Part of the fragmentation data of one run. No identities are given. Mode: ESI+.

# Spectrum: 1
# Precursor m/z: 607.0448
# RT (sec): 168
Peak m/z	RA
245.009	120
231.004	142
230.003	1000
213.059	143
185.076	121
183.061	155
155.007	194
136.011	182
120.023	136
86.054	146

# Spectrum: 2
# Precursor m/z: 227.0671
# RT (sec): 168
Peak m/z	RA
227.068	1000
200.086	51
199.084	307
182.068	94
155.085	24
154.086	190
114.034	89
112.982	46
87.058	62
86.054	529

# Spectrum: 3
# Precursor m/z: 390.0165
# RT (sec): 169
Peak m/z	RA
231.002	485
229.990	131
228.987	130
197.035	220
183.987	132
166.006	436
132.038	521
120.022	1000
86.054	562
84.004	129

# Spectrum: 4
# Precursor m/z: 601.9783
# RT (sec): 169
Peak m/z	RA
486.969	274
458.987	488
361.023	197
360.021	808
339.971	647
245.011	408
217.030	1000
167.002	390
120.024	240
116.014	522

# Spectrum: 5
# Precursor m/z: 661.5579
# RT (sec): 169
Peak m/z	RA
583.047	121
496.078	148
298.033	145
245.998	94
244.997	1000
199.013	117
171.032	89
169.054	101
120.023	105
86.055	157

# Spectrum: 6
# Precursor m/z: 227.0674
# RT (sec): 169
Peak m/z	RA
227.067	1000
199.087	130
183.065	32
182.067	229
181.081	19
172.033	21
154.084	113
114.036	132
87.058	29
86.054	445

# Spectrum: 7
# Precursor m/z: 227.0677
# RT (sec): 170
Peak m/z	RA
227.067	1000
200.084	23
199.087	138
182.067	153
154.086	92
114.037	183
108.039	18
98.045	26
87.057	25
86.055	374

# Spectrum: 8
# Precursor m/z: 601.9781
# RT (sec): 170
Peak m/z	RA
486.970	324
458.989	517
361.024	251
360.022	1000
339.972	756
245.011	526
217.031	998
167.003	306
120.024	211
116.015	622

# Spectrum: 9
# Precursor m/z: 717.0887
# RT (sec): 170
Peak m/z	RA
717.089	1000
715.109	198
489.052	253
439.083	142
279.013	260
251.032	117
229.046	435
183.063	143
165.982	505
110.018	150

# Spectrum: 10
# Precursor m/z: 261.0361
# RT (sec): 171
Peak m/z	RA
261.037	935
234.059	51
233.055	201
216.035	121
188.055	200
170.025	43
121.025	90
120.023	1000
114.036	56
86.055	136

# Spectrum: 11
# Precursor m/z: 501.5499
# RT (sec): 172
Peak m/z	RA
399.016	192
383.048	524
229.047	1000
217.029	376
213.058	382
185.077	518
155.009	237
136.011	528
120.024	348
86.055	560

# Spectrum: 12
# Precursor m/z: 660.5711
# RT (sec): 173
Peak m/z	RA
583.049	161
425.066	102
395.080	180
345.023	183
344.020	1000
296.057	245
226.996	230
199.013	120
197.035	283
169.054	238

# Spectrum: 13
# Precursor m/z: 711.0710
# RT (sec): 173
Peak m/z	RA
583.051	182
496.078	280
428.014	110
397.057	156
345.023	183
344.020	1000
298.036	185
226.996	217
199.014	275
86.055	104

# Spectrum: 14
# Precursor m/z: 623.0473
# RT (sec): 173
Peak m/z	RA
607.030	83
606.028	246
441.046	42
440.042	137
395.006	152
308.998	121
281.017	199
230.049	112
229.047	1000
212.003	196

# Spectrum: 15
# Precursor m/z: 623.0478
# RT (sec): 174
Peak m/z	RA
607.033	60
606.029	213
440.042	128
395.008	156
308.999	96
281.020	175
230.051	107
229.047	1000
212.003	192
156.028	47

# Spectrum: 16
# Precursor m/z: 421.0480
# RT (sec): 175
Peak m/z	RA
216.040	65
215.039	698
208.020	90
207.016	1000
179.034	141
152.055	68
151.052	707

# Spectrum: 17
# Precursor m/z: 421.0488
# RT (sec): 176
Peak m/z	RA
244.995	32
216.040	72
215.038	676
208.020	117
207.016	1000
179.033	109
152.054	48
151.052	606
137.004	28
109.024	27

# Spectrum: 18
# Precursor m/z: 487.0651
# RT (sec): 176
Peak m/z	RA
487.065	498
374.034	495
273.033	440
245.051	203
229.025	159
216.043	128
215.038	1000
188.055	478
132.019	504
105.019	122

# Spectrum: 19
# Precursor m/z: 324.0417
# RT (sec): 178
Peak m/z	RA
324.041	1000
207.017	352
180.038	37
179.034	398
177.991	74
151.052	195
151.016	86
150.009	68
137.006	133
121.019	27

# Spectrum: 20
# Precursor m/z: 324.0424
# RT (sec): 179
Peak m/z	RA
324.042	1000
208.019	41
207.017	243
180.039	66
179.035	323
177.994	70
151.053	151
151.016	49
150.009	68
137.007	130

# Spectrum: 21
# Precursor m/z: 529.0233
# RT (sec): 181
Peak m/z	RA
379.986	133
283.981	107
282.977	568
255.998	140
254.995	1000
229.050	260
228.015	138
227.013	780
131.007	50
130.004	407

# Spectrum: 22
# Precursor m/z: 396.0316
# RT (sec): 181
Peak m/z	RA
396.031	284
353.033	275
279.005	451
269.026	246
229.050	393
223.041	1000
212.021	501
194.028	262
185.021	187
154.051	302

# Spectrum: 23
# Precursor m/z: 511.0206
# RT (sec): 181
Peak m/z	RA
379.987	103
283.979	83
282.979	417
255.999	165
254.996	1000
245.004	36
229.050	239
228.017	52
227.013	489
130.005	259

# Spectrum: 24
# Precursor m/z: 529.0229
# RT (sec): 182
Peak m/z	RA
379.988	170
283.981	110
282.977	665
255.999	172
254.996	1000
230.051	62
229.049	464
228.015	167
227.014	807
130.005	420

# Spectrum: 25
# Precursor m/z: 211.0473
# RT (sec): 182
Peak m/z	RA
211.048	1000
183.065	104
166.045	30
155.011	37
153.999	47
114.040	42
100.022	27
98.015	68
93.026	32
86.057	90

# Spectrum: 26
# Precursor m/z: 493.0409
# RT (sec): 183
Peak m/z	RA
493.041	123
447.058	109
376.017	176
348.032	175
279.007	567
269.027	104
251.024	81
223.042	504
195.031	107
194.028	1000

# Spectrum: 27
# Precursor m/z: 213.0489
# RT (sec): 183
Peak m/z	RA
213.050	1000
203.977	20
195.033	24
190.959	30
185.006	21
156.008	20
139.056	26
117.015	19
99.030	32
85.046	28

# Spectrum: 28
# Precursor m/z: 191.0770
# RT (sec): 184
Peak m/z	RA
191.079	71
173.074	63
144.001	29
143.976	30
117.035	123
116.060	124
115.059	1000
97.058	39
84.042	34
77.023	181

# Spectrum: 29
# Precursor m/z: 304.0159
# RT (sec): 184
Peak m/z	RA
304.014	419
286.014	658
258.033	130
240.032	86
234.041	193
230.980	124
229.977	1000
188.058	186
183.992	151
170.991	104

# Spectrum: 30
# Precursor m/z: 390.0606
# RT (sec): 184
Peak m/z	RA
390.061	609
387.967	98
359.986	104
278.030	128
277.029	1000
273.036	388
245.054	219
188.057	821
132.021	332
120.025	213

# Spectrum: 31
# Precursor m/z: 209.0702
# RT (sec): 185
Peak m/z	RA
209.070	1000
191.073	331
183.063	76
182.023	72
155.089	72
153.030	417
138.063	67
135.026	85
115.057	568
86.056	165

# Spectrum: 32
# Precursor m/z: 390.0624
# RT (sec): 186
Peak m/z	RA
390.061	735
359.987	240
278.035	166
277.029	1000
273.037	386
245.053	341
188.058	889
132.020	392
120.026	167
86.056	142

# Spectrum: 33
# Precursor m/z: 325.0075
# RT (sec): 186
Peak m/z	RA
325.010	66
322.986	65
276.046	173
179.040	55
179.009	139
178.006	1000
137.011	58
132.020	311
130.005	87
120.026	259

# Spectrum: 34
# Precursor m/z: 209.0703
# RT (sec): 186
Peak m/z	RA
209.068	676
191.079	416
183.066	280
173.075	212
164.030	288
163.062	180
135.023	188
115.060	1000
98.016	180
86.056	452

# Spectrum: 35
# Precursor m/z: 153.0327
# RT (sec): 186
Peak m/z	RA
153.032	1000
142.009	69
135.029	349
131.991	76
123.053	109
123.030	206
121.004	66
86.057	31
82.024	86
80.018	28

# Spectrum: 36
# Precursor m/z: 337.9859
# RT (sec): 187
Peak m/z	RA
337.985	371
326.997	152
320.988	285
319.983	1000
304.970	125
273.998	540
268.012	424
259.988	197
130.006	207
116.018	211

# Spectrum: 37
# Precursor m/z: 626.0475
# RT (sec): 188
Peak m/z	RA
398.004	508
326.060	619
300.994	355
274.015	162
273.011	1000
211.049	384
205.962	508
183.066	342
177.980	628
159.978	171

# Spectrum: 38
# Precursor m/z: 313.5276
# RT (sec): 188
Peak m/z	RA
301.997	131
300.993	807
274.014	187
273.011	1000
205.962	517
183.066	99
177.980	845
159.978	193
116.017	974
86.056	187

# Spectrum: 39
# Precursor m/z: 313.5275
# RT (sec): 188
Peak m/z	RA
301.998	118
300.994	657
274.013	153
273.012	1000
205.963	464
187.960	116
177.981	690
159.978	123
116.017	846
86.056	187

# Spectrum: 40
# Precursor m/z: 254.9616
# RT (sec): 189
Peak m/z	RA
254.961	865
236.958	123
227.980	141
226.980	1000
209.983	37
208.977	322
181.996	130
180.994	577
154.990	53
153.995	242

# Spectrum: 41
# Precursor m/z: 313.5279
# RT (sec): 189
Peak m/z	RA
301.998	81
300.995	511
274.015	122
273.012	1000
205.964	470
187.962	102
177.981	741
159.978	150
116.018	684
86.057	170

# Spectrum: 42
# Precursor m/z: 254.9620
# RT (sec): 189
Peak m/z	RA
254.962	1000
236.959	99
227.984	75
226.979	847
209.979	38
208.976	216
181.977	40
180.994	525
154.994	50
153.995	181

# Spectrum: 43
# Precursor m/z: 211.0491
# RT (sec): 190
Peak m/z	RA
211.050	1000
193.054	28
192.049	33
183.063	78
164.072	74
155.085	29
154.004	55
138.064	48
98.016	141
86.057	154

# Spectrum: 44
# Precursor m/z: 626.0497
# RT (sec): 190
Peak m/z	RA
511.038	212
399.007	184
398.004	780
326.062	1000
300.995	639
273.012	851
211.050	702
205.963	369
183.067	370
177.981	437

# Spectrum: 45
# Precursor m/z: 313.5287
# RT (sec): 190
Peak m/z	RA
301.999	117
300.995	614
274.013	110
273.013	1000
205.964	540
187.960	94
177.981	815
159.980	161
116.018	806
86.057	201

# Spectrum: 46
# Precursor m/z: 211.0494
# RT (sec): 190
Peak m/z	RA
211.049	1000
183.071	63
183.013	21
166.048	22
154.004	54
139.988	19
138.064	35
121.021	18
114.041	66
86.057	104

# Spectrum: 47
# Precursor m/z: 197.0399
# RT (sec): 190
Peak m/z	RA
197.040	1000
169.057	101
154.004	97
142.998	30
141.073	46
124.054	71
120.022	26
118.017	31
100.028	25
98.015	41

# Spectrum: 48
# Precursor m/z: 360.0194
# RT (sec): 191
Peak m/z	RA
360.020	1000
342.015	233
300.025	660
282.023	523
270.028	746
258.033	271
168.006	382
156.010	366
155.003	235
102.992	355

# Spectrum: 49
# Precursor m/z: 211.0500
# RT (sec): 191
Peak m/z	RA
211.049	1000
183.066	46
169.024	28
154.008	59
138.067	51
127.029	23
123.033	30
113.056	26
98.014	41
86.057	141

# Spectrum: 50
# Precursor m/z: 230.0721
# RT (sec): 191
Peak m/z	RA
230.074	56
212.069	27
185.095	56
184.084	55
181.015	54
133.045	52
132.042	1000
132.017	26
99.036	131
86.057	646

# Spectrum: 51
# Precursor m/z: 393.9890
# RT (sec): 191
Peak m/z	RA
393.989	926
392.057	282
333.995	1000
315.993	425
303.997	670
292.003	344
168.007	359
156.011	439
102.993	310
91.013	306

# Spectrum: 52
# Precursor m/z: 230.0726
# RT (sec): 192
Peak m/z	RA
230.071	44
184.087	99
181.016	71
133.042	64
132.043	1000
99.036	135
87.059	37
86.057	582

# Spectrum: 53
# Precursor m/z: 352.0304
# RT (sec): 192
Peak m/z	RA
352.030	656
236.006	158
235.003	1000
207.022	54
194.029	88
180.038	66
179.037	730
137.045	55
123.000	144
84.004	42

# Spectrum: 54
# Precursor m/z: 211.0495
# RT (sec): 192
Peak m/z	RA
211.049	1000
184.068	26
183.070	107
164.992	26
154.006	55
138.064	29
114.037	32
111.012	29
98.016	103
86.057	211

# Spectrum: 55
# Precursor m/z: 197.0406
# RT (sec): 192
Peak m/z	RA
197.040	1000
179.067	84
169.058	130
161.058	37
154.006	67
141.982	24
137.069	81
124.056	40
98.015	77
95.040	24

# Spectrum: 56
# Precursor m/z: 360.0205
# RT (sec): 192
Peak m/z	RA
360.021	1000
358.096	314
342.016	420
314.036	326
300.025	550
282.027	208
270.027	547
254.041	214
223.077	224
202.033	662

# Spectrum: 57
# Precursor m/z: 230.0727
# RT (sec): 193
Peak m/z	RA
230.071	116
184.086	148
184.061	62
182.024	85
181.017	304
158.025	67
155.011	73
132.041	1000
99.039	148
86.057	925

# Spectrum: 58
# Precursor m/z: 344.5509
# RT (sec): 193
Peak m/z	RA
343.019	155
249.049	1000
244.020	251
227.001	165
222.069	168
221.067	602
209.051	190
193.086	214
153.031	149
147.011	170

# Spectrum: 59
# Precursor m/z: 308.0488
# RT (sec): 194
Peak m/z	RA
192.051	65
183.004	77
182.000	1000
164.981	303
137.019	83
136.015	775
127.054	95
122.988	131
118.997	78
91.011	33

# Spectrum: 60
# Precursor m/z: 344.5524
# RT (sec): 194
Peak m/z	RA
250.052	221
249.048	1000
221.066	388
206.025	187
193.088	445
169.984	194
153.036	338
137.048	207
132.043	177
84.007	341

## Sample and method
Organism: Escherichia coli
Mass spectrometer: maXis 4G
Sample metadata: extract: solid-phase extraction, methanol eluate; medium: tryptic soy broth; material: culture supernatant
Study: AMG Bloom Attack
Keywords: bacteria, cultures, bloom
